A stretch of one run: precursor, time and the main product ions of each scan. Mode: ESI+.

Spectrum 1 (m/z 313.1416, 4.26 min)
strong (>30%): 313.1432
medium (5-30%): 120.0772 122.0662 128.9758 130.1615 155.0621 160.0785 177.0812 180.1060 205.9296 208.1006 210.0587 213.0040 232.8655 247.0623 269.1117 277.0107 279.0863 285.0611 291.0755 291.1246 292.1243

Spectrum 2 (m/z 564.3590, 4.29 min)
strong (>30%): 89.0605 133.0862 547.3284 564.3587
medium (5-30%): 134.0914 177.1106 221.1360 265.1636 503.3132 548.3306
weak (<5%): 87.0485 90.0634 116.0556 123.0825 287.1124 316.9195 372.2306 383.0749 397.2436 415.2535 531.4587 562.2947

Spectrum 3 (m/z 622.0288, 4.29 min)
strong (>30%): 622.0287
medium (5-30%): 540.0055
weak (<5%): 186.9646 228.9134 245.9350 246.9255 247.9326 248.9148 267.9399 269.9392 274.9380 287.9478 288.9277 311.9489 331.9507 333.9461 349.9593 393.9707 413.9737 475.9931 477.9928 558.0192

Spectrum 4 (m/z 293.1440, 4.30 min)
strong (>30%): 293.1458
medium (5-30%): 128.8945 160.0757 160.9871 172.9519 174.0575 189.0444 199.0520 204.1031 207.0499 210.8729 217.0518 229.1261 245.9657 248.1445 249.1167 252.0595 253.0568 261.0273 271.1278 277.0899 291.1261

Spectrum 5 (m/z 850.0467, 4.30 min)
strong (>30%): 808.0023
medium (5-30%): 118.0856 155.0017 226.0808 245.9394 319.9332 339.9341 352.7986 421.8854 430.9217 518.7453 543.9399 675.9952 808.9934 850.0530
weak (<5%): 181.0841 196.1138 236.9610 246.9204 304.9161 317.9356 529.2303

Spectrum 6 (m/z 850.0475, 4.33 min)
strong (>30%): 808.0029
medium (5-30%): 114.0974 185.0938 187.0640 228.9115 299.9278 312.1580 319.9248 439.9887 451.9595 469.9775 625.0468 635.9783 673.3748 808.9888 809.0390 810.0037 847.4416
weak (<5%): 236.9158 248.9155 388.1277 599.8952

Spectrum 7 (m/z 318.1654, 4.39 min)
strong (>30%): 318.1648
medium (5-30%): 233.0693 316.1639
weak (<5%): 109.0997 111.0419 136.9345 167.0178 185.9807 191.0256 200.1092 203.0495 214.9853 224.9059 228.9141 230.1238 263.9074 272.1989 281.1301 284.0579 289.9783 297.1326 316.6609

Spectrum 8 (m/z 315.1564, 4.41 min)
strong (>30%): 315.1583
medium (5-30%): 86.1009 110.0131 131.0551 133.0875 135.0816 147.0658 149.0607 165.0426 165.0744 184.0492 190.0472 196.0823 218.0969 225.1069 234.0311 243.0997 251.0850 277.0946 282.0646 287.0860 293.1473

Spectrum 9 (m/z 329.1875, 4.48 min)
strong (>30%): 89.0599 133.0852 144.0756 166.0895 177.1136
medium (5-30%): 124.0827 125.0879 136.9318 147.0430 149.0600 178.1207 188.1052 202.8703 210.1183 232.1396 248.0549 251.7161 264.1269 266.1023 275.0402 283.1795 297.3452

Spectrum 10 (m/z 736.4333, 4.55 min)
strong (>30%): 719.4070 720.4100 736.4316
medium (5-30%): 87.0436 89.0594 99.0443 133.0868 155.0719 177.1130 199.1004 327.2002 525.3005 676.3850 721.4201
weak (<5%): 111.0453 117.0913 219.1507 240.1496 393.2109 412.0556 622.8925 660.0051

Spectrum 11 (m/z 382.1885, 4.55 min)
strong (>30%): 382.1879
medium (5-30%): 89.0620
weak (<5%): 79.0546 99.0443 113.0592 129.0532 133.0886 145.0199 160.0578 165.0577 207.0597 218.8673 246.1389 252.1248 253.0744 261.1418 262.9718 274.1441 305.1509 361.1189 379.6707 380.1824

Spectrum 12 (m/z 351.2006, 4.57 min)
strong (>30%): 89.0611 133.0870 144.0783 166.0917
medium (5-30%): 90.0644 131.0744 134.0872 155.0949 163.0860 177.1140 188.1030 210.1177 221.1353 293.1379
weak (<5%): 169.0499 172.9513 188.0309 189.1053 217.1072 225.0567 240.1497 303.1418

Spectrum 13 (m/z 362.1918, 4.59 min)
strong (>30%): 362.1907
medium (5-30%): 89.0623 155.0730 360.1817
weak (<5%): 111.0408 127.0386 133.0866 161.0724 166.0926 170.0726 177.1129 188.1020 193.1259 217.0937 241.1474 248.9937 273.1630 324.9716 338.0468 359.6816 360.1154 360.6832

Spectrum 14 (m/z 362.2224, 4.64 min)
strong (>30%): 89.0604 133.0861 155.0999 177.1138
medium (5-30%): 80.0549 87.0455 102.0686 124.0812 134.0914 146.0956 199.1244
weak (<5%): 107.0683 111.0692 117.0944 157.0884 164.1081 168.1063 175.1004 190.1208 221.1389 239.1545 327.1954

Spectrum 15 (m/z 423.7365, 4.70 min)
strong (>30%): 89.0610 133.0862 415.2246
medium (5-30%): 155.0732 208.1015 230.1127 233.0689 252.1302 261.1308 274.1385 277.0974 296.1564 305.1600 318.6644 321.1198 347.1632 349.1820 391.1904 393.2115 401.1941 415.7241 419.2255

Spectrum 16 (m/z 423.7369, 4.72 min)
strong (>30%): 87.0457 89.0608 133.0860 144.0763 166.0898 177.1109 252.1306 415.2228
medium (5-30%): 90.0611 111.0437 174.9713 189.0484 210.1135 230.1136 271.0970 303.1402 331.1751 384.2380 393.2070 394.2158 401.6930 415.7235

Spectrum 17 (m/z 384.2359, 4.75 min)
strong (>30%): 89.0612 133.0862 177.1134 183.1499 205.1319
medium (5-30%): 80.0558 87.0448 102.0671 107.0721 111.0736 124.0811 146.0939 155.0983 156.1382 178.1219 199.1264
weak (<5%): 90.0639 173.1122 221.1358 254.0795 321.1220 359.2473

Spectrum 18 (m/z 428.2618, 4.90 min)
strong (>30%): 89.0620 133.0875
medium (5-30%): 80.0542 87.0457 102.0695 119.0490 124.0815 129.0545 155.0998 177.1141 179.0687 188.0751 199.1221 208.0854 221.1387 247.1048 277.1022 285.1316 290.0119 314.9494 413.2014 426.2082

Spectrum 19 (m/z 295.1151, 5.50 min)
strong (>30%): 295.1145
medium (5-30%): 152.1098 174.0367 183.0175 201.0405 219.0238 221.1245 232.0308 244.1686 255.0374 271.0462 288.6910
weak (<5%): 85.0665 119.0851 123.0829 157.0990 165.0559 176.9089 232.0688 241.1110 271.0843 293.1635

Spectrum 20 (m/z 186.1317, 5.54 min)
strong (>30%): 145.1065 163.1161 181.1249
medium (5-30%): 75.0269 79.0205 99.0647 107.0538 127.0955 137.0559 143.9997 144.9939 164.1180 186.1298
weak (<5%): 76.9298 104.0020 122.0131 136.0915 147.0000 158.0336 162.0089 179.9715 182.1313

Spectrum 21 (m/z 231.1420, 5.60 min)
strong (>30%): 135.1161 153.1284 231.1398
medium (5-30%): 81.0675 84.9608 97.0679 105.0684 109.1032 123.0866 146.0245 153.0682 155.1328 155.1901 167.0460 172.1381 174.9689 176.1492 182.0816 182.1247 207.0175 207.0368 213.0887

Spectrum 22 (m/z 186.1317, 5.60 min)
strong (>30%): 127.0947 145.1038 163.1164 181.1244
medium (5-30%): 77.0076 162.0116 164.1233 186.1339
weak (<5%): 79.0212 83.0892 85.0478 95.0181 99.0639 105.9327 107.0533 112.0264 122.0687 127.0403 128.0986 139.1136 171.9889 182.1435

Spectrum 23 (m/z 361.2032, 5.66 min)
strong (>30%): 121.0631 361.2019
medium (5-30%): 110.0658 117.0680 123.0895 125.0607 135.0820 135.1181 137.0635 148.1204 157.1017 175.1133 177.0149 177.0560 184.9866 213.1269 229.1374 229.1585 254.1101 297.0510 340.0636 350.9950

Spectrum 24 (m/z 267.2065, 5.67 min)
strong (>30%): 267.2073
medium (5-30%): 78.0096 84.0847 86.0980 97.0130 123.0419 133.0548 134.0982 135.0786 138.1256 149.0600 149.1343 183.0161 185.0099 194.9843 204.1722 221.1160 229.1259 237.0799 243.8614 249.1108 262.9708

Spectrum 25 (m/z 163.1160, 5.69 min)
strong (>30%): 99.0469 117.0543 118.0276 137.0549 149.0659 163.1183
medium (5-30%): 75.0268 85.0309 93.0215 93.0401 95.0089 95.0419 100.9865 103.0427 110.0306 121.9773 135.1194 140.0572 143.9998 151.0464 151.0744 160.0784

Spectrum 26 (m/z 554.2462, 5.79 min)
strong (>30%): 500.2233 554.2448
medium (5-30%): 89.0599 100.0536 126.0304 132.9340 144.0792 314.1112 314.9391 316.6739 360.9832 372.2295 436.2069 468.9790 510.9414 515.5934 518.2172 519.7657 528.0044 531.9898 536.2325 537.0073

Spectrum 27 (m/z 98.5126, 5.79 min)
strong (>30%): 77.9986 80.9783 87.0061

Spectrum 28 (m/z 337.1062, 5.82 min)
strong (>30%): 337.1045
medium (5-30%): 85.0634 111.0779 131.9585 146.1223 152.0664 155.0339 161.0896 165.0104 171.0467 221.0167 221.1224 233.1123 235.9971 263.1356 273.9915 274.9898 277.0044 285.0632 292.1342 305.2178 313.2087

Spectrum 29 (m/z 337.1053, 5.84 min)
strong (>30%): 337.1069
medium (5-30%): 84.9407 97.9894 131.0041 132.0031 176.9057 177.0619 186.9613 201.0686 205.0190 207.8660 211.1479 218.2114 219.9923 225.0420 275.1225 278.0422 279.1265 292.1536 293.0826 294.1109 313.2035

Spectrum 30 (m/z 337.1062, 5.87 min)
strong (>30%): 337.1076
medium (5-30%): 149.0149 160.0864 171.0437 173.0114 191.1795 197.0241 197.0419 207.1054 207.1373 221.0273 227.1354 242.9788 244.8690 246.9628 255.1100 259.0850 261.1582 287.1540 316.1520 334.9316 335.2249

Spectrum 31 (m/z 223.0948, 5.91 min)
strong (>30%): 223.0961
medium (5-30%): 104.9833 109.0647 141.9612 144.9581 158.9845 159.9698 164.9852 177.0116 182.9995 187.1140 201.0049 207.0298 219.0196 220.0161
weak (<5%): 98.0333 109.1009 155.0362 161.0299 161.1325 164.1174 188.1500

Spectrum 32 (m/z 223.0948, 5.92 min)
strong (>30%): 223.0944
medium (5-30%): 182.9961 201.0088 219.0167
weak (<5%): 81.0337 97.0655 109.0996 120.9982 135.9689 139.0046 139.1093 139.9273 157.0209 157.0374 163.0728 164.9907 168.0718 179.1233 182.0584 183.9940 197.0436 204.9936

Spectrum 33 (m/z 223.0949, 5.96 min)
strong (>30%): 223.0937
medium (5-30%): 181.0916 182.9978 200.9999 202.0153 219.0194
weak (<5%): 109.0644 120.9906 123.0819 134.9393 139.0568 150.0145 156.0938 164.0401 164.9894 167.0699 177.0128 178.1251 179.1826 182.0879 200.9738 202.0943

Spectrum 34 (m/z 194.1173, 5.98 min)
strong (>30%): 107.9610 135.0431 194.1170
medium (5-30%): 85.0320 93.0696 98.0577 107.0871 124.0825 125.0601 126.0581 134.0202 134.9628 137.0600 138.0649 148.9913 149.9547 170.9826 171.9600 172.9488 183.0124 184.1138

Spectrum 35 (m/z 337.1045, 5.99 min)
strong (>30%): 337.1074
medium (5-30%): 83.0880 114.0635 130.9992 147.8734 150.9013 156.9818 164.0837 167.0225 168.9832 185.9427 186.9990 213.1674 221.1183 224.1015 257.0664 266.9916 290.9926 292.8727 318.1465 331.2122 335.0932

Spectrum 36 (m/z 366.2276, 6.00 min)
strong (>30%): 148.0763 366.2259
medium (5-30%): 165.0562 173.0085 190.0880 194.0769 197.1300 203.0548 208.0981 211.0913 239.0536 244.0306 254.1081 258.9509 278.9342 281.0998 302.0628 305.1839 311.2082 320.2279 321.2259 329.2126

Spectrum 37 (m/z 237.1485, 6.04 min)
strong (>30%): 237.1458
medium (5-30%): 79.0410 81.0717 95.0843 109.0997 121.1022 123.0839 129.0583 132.0026 133.0171 149.1321 151.9894 155.0040 156.0720 177.1304 177.1639 178.0328 181.0903 185.2196 191.0190 191.1509 195.9827

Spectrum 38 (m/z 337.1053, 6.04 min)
strong (>30%): 337.1060
medium (5-30%): 83.0872 117.0746 133.0857 159.0829 177.0540 180.1169 185.1134 190.0798 197.0802 219.0573 227.2391 228.9799 229.0346 248.0931 253.0597 258.0470 289.1353 299.0401 302.1696 314.0605 335.2137

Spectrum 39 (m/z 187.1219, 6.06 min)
strong (>30%): 187.1210
medium (5-30%): 95.0846 97.0685 99.9671 100.9942 113.9624 114.9698 128.9364 128.9507 139.0197 144.9555 154.0976 155.0947 156.0273 156.0674 156.8747 159.9713 163.0063 163.1164 163.9451 164.1122 181.1250

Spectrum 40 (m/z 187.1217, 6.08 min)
strong (>30%): 187.1190
medium (5-30%): 81.0701 97.9707 100.9969 101.9368 113.9656 115.9638 117.9588 118.0486 128.9871 139.0211 145.1057 145.9568 150.0650 154.0941 157.0175 163.1151 163.9767 164.1547 168.1368 169.1250 183.0358

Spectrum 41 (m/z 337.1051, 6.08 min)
strong (>30%): 337.1038
medium (5-30%): 109.0676 127.8929 149.1352 153.9772 163.9764 167.1060 181.0282 191.1156 193.0843 233.1341 235.8402 236.1544 244.0224 248.9542 248.9975 289.0973 297.1461 310.9022 315.9395 335.1438 335.1836

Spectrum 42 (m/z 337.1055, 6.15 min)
strong (>30%): 337.1086
medium (5-30%): 109.1094 118.9933 140.1451 160.0475 163.1134 166.9715 172.0830 175.0123 181.0897 186.9089 191.0760 195.0275 211.0152 218.0680 224.0743 236.0224 256.0043 259.0761 269.0287 271.1174 331.0451

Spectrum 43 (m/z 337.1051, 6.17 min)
strong (>30%): 337.1034
medium (5-30%): 123.0247 165.0089 171.0321 173.0967 190.0128 213.1295 214.1254 229.0401 232.0218 233.0886 240.0100 243.1563 247.0599 248.0155 254.8695 257.1728 261.0247 279.1130 281.1328 289.2123 293.1340

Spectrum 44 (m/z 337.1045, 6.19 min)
strong (>30%): 337.1019
medium (5-30%): 111.1228 119.0892 133.9347 159.0307 163.0768 175.0889 192.8448 212.0080 219.9964 223.0836 225.0609 227.1523 228.0049 263.2293 266.2261 279.0624 286.0763 307.1985 313.1650 322.2517 335.2146

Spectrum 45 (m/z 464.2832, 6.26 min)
strong (>30%): 464.2807
medium (5-30%): 81.0747 122.0720 126.0236 139.0699 147.1172 153.0285 183.0687 201.1639 203.0703 209.1188 232.1211 245.0406 251.1205 294.9406 295.0792 318.0477 319.0866 324.9789 335.0856 343.1842 392.9363

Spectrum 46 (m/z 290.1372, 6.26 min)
strong (>30%): 290.1371
medium (5-30%): 80.9502 85.0996 114.9458 116.9990 128.0749 128.1023 140.9656 145.1223 151.0515 163.1134 189.0168 192.0787 192.8764 194.0008 220.0037 260.1163 266.0652 268.0825 270.1306 273.2203 274.1179

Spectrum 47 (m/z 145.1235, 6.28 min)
strong (>30%): 121.9664 145.1239
medium (5-30%): 84.9601 85.0316 85.0664 103.0755 103.9577 117.0906 123.9643 131.9621 133.9623
weak (<5%): 75.0450 99.0453 105.0309 109.1021 121.0381 122.0206 122.9725 124.0122 127.0395 128.9500 132.9623

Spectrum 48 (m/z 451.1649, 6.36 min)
strong (>30%): 331.1295 395.1012 451.1643
medium (5-30%): 83.0504 165.0312 175.0170 231.0758 275.0726 313.1191 321.0306 339.0394 377.0906 387.1922 396.1055
weak (<5%): 117.0096 118.0157 135.0178 181.0250 333.1338 378.0953 388.2015 433.1552

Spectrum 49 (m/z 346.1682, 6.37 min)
strong (>30%): 179.1436
medium (5-30%): 180.1468 346.1694
weak (<5%): 107.0861 119.0826 121.0995 123.0820 126.0219 161.1357 162.1366 175.1544 181.1515 186.0367 221.1560 264.9699 302.1802 303.1938 305.0347 325.2232 328.1470 328.1643 329.1481

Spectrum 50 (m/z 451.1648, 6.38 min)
strong (>30%): 395.1023 451.1653
medium (5-30%): 83.0508 135.0219 165.0326 175.0183 181.0269 227.0508 231.0783 331.1310 339.0382 377.0889 387.1884 396.1051 433.1468
weak (<5%): 117.0109 147.0200 275.0690 292.0298 313.1281 332.1347 378.0874

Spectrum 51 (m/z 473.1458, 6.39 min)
strong (>30%): 402.1275 473.1481
medium (5-30%): 98.0711 157.0471 164.0802 170.9815 175.0578 192.8827 204.9620 207.9734 244.0909 288.9429 353.1183 381.9795 398.0147 399.0016 408.9739 410.1834 432.1667 435.2933 468.4726 470.2308

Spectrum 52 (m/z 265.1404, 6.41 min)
strong (>30%): 265.1399
medium (5-30%): 113.0336 119.0350 128.0214 131.0351 143.0850 144.9849 160.0763 165.0067 171.0114 172.9521 192.0109 192.9950 193.0828 214.9852 217.0317 219.0892 223.0376 226.0348 232.0388 237.1070 247.1766

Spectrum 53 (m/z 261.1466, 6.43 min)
strong (>30%): 261.1465
medium (5-30%): 85.9605 92.0410 159.0110 164.9483 174.9959 209.0361 213.9777 221.0431 235.0611 240.9071
weak (<5%): 123.0844 128.9849 161.0169 174.0948 184.9946 195.1446 201.0964 214.0150 238.9947 242.2426 245.0447

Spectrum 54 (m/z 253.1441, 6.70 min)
strong (>30%): 193.1217
medium (5-30%): 109.0637 109.1038 123.0788 151.0786 194.1234 253.1409
weak (<5%): 93.0556 115.0739 117.0724 128.9905 179.0995 184.1282 184.9915 188.0154 194.1691 195.0304 195.1268 202.0604 229.0480 235.1303 251.1255

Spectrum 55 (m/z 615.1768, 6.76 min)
strong (>30%): 556.1682 615.1824
medium (5-30%): 164.9167 231.0405 235.1387 265.1450 266.8452 268.9203 300.1609 322.9276 334.9290 496.1472 497.1524 514.2468 522.1796 533.6949 546.8273 557.1592 561.5420 582.2717 584.2573 595.2750

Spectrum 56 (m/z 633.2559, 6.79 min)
strong (>30%): 299.1388 633.2551
medium (5-30%): 227.1162 255.1158 271.1433 301.1205
weak (<5%): 205.0975 225.1026 229.0979 241.1306 257.1305 281.1265 283.1141 285.1224 286.1282 299.1052 300.1483 317.1132 327.1398 383.1625 427.1571 429.1617

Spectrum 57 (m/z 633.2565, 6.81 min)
strong (>30%): 225.1092 299.1381 633.2516
medium (5-30%): 197.1136 198.1154 211.0916 225.0387 241.0985 255.1114 256.1229 271.1422 296.1613 300.1425 301.1218 369.1475 383.1566 402.1825 424.0366 427.1470 428.1565 431.1741 478.2007

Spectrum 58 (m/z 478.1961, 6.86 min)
strong (>30%): 478.1954
medium (5-30%): 110.1005 184.0999 198.1097 207.0305 211.1269 213.0317 251.1231 269.1264 272.1046 275.0090 297.1226 299.1306 300.8586 303.1360 316.1478 360.1561 388.8879 390.1855 450.2006 460.1783 475.1602

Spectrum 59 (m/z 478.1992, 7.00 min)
strong (>30%): 478.1975
medium (5-30%): 175.0895 224.0957 269.1255 297.1255 298.1239 304.1234 332.1769 450.2055 451.2040 460.1880
weak (<5%): 181.0802 225.1019 236.1217 260.9595 271.1024 302.1291 315.1377 328.1448 343.1287 388.1610 419.1902

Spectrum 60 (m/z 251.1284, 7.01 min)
strong (>30%): 153.0580 209.1180 210.1203
medium (5-30%): 118.9381 133.0638 135.0467 159.0134 159.0339 159.0660 165.0100 169.0527 191.9733 192.1084 193.0863 205.0498 205.9327 206.0360 211.1234 217.0614 245.0876 249.1797
weak (<5%): 167.0225

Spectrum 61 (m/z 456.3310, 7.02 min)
strong (>30%): 456.3293
medium (5-30%): 85.0297 100.0749 121.1008 148.8860 183.1016 204.0602 209.0495 214.1069 244.2556 277.2102 292.0593 297.9713 323.1021 334.0495 338.1685 353.6608 379.2521 396.0282 398.1228 430.0592 454.2746

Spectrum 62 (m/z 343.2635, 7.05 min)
strong (>30%): 343.2672
medium (5-30%): 81.0341 83.0891 85.0264 88.0427 133.0666 135.1157 145.0676 161.0325 163.1163 167.1099 174.9959 187.1451 201.1661 239.0431 285.1467 285.2079 293.1709 307.2456 309.0159 316.1921 325.2535

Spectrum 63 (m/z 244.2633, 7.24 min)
strong (>30%): 244.2631
medium (5-30%): 84.9629 105.0749 111.0825 145.0632 149.0128 149.1232 169.0893 169.1099 172.9563 173.0169 183.1494 185.0984 186.1830 189.1612 212.1429 213.0935 225.0952 225.1864 226.2563 227.0665 228.0555

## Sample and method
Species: Mus musculus
Mass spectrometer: maXis 4G
Preparation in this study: Plasma extracted with 100% methanol, lyophilized, resuspended in 50:50 methanol:water; undiluted and 10x dilution injected; LC-MS/MS on maXis 4G qTOF.
Dose: undiluted
Setting: germ-free
Material: peripheral blood plasma
Extract: methanol
Data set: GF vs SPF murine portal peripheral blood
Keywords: blood, mouse, bile acids, portal, peripheral, SPF
Repository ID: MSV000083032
